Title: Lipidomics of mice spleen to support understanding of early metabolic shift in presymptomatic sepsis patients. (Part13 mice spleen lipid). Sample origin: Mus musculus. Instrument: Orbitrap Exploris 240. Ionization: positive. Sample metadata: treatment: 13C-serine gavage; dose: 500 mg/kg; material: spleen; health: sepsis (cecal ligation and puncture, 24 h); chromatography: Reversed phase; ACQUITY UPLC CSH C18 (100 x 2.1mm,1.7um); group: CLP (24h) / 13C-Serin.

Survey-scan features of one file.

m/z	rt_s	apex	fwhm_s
473.377	853	2.3e5	12
603.532	854	5.3e5	4
1150.310	854	4.3e5	8
1008.739	854	2.7e5	5
870.695	854	9.0e5	6
1357.315	854	5.2e5	5
1148.315	854	4.9e5	5
371.240	854	4.6e5	14
985.725	854	3.1e5	7
600.468	854	2.2e5	22
1284.363	855	6.1e5	10
920.709	855	5.5e5	4
1201.074	855	5.2e5	3
1413.378	855	3.6e5	6
1229.303	855	3.2e5	5
642.603	856	1.9e6	3
341.305	856	1.4e6	3
750.407	856	1.4e6	5
597.545	856	1.3e6	3
313.274	856	1.3e6	3
1232.040	856	9.3e5	3
1211.110	856	5.7e5	3
749.485	856	5.3e5	4
1162.348	856	4.7e5	3
704.506	856	3.3e5	4
710.515	856	3.3e5	4
648.592	856	3.2e5	3
950.802	856	3.2e5	11
631.567	856	2.3e5	3
1326.321	856	1.4e6	5
687.515	856	1.2e6	4
565.567	856	6.3e5	31
670.634	856	5.3e5	5
677.486	856	4.9e5	4
1311.300	856	3.6e5	5
1308.299	856	3.5e5	4
1242.081	856	2.6e5	3
653.548	856	2.1e5	4
709.382	856	2.0e5	3
640.587	857	8.8e5	4
